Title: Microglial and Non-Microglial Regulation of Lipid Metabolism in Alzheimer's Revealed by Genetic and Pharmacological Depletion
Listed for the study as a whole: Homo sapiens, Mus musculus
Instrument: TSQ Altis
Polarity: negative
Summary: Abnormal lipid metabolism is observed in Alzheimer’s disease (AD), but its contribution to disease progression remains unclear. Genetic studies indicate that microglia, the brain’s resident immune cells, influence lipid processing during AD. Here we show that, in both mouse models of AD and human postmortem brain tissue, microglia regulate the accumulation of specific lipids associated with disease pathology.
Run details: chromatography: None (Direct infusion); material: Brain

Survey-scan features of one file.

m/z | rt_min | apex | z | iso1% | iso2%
671.0 | 0.03 | 1.1e4 | - | - | -
668.4 | 0.05 | 1.6e4 | - | - | -
759.1 | 0.07 | 2.2e4 | - | - | -
630.1 | 0.07 | 1.9e4 | - | - | -
662.1 | 0.07 | 1.2e4 | - | - | -
636.9 | 0.07 | 9.6e3 | - | - | -
733.6 | 0.08 | 1.0e4 | - | - | -
617.3 | 0.08 | 9.3e3 | - | - | -
953.6 | 0.11 | 2.4e4 | - | - | -
651.6 | 0.11 | 1.6e4 | - | - | -
663.6 | 0.11 | 1.3e4 | - | - | -
623.7 | 0.11 | 1.2e4 | - | - | -
624.9 | 0.11 | 8.8e3 | - | - | -
630.5 | 0.12 | 2.5e4 | - | - | -
665.2 | 0.12 | 1.0e4 | - | - | -
605.3 | 0.12 | 5.9e3 | - | - | -
627.3 | 0.13 | 1.3e4 | - | - | -
691.1 | 0.13 | 1.3e4 | - | - | -
675.8 | 0.13 | 1.1e4 | - | - | -
616.0 | 0.13 | 8.6e3 | - | - | -
685.5 | 0.15 | 3.8e4 | - | - | -
648.8 | 0.16 | 8.8e3 | - | - | -
801.4 | 0.17 | 2.4e4 | - | - | -
670.6 | 0.17 | 1.8e4 | - | - | -
706.0 | 0.17 | 1.4e4 | - | - | -
629.1 | 0.17 | 1.2e4 | - | - | -
643.2 | 0.17 | 8.1e3 | - | - | -
639.1 | 0.19 | 1.6e4 | - | - | -
612.6 | 0.19 | 1.5e4 | - | - | -
682.2 | 0.20 | 2.1e4 | - | - | -
617.0 | 0.20 | 1.5e4 | - | - | -
640.3 | 0.21 | 6.1e4 | - | - | -
611.2 | 0.21 | 5.5e4 | - | - | -
621.2 | 0.21 | 5.0e4 | - | - | -
719.5 | 0.21 | 4.1e4 | - | - | -
634.3 | 0.21 | 3.9e4 | - | - | -
613.1 | 0.21 | 3.7e4 | - | - | -
635.1 | 0.21 | 3.6e4 | - | - | -
620.4 | 0.21 | 2.9e4 | - | - | -
954.1 | 0.21 | 2.9e4 | 1 | 92 | -
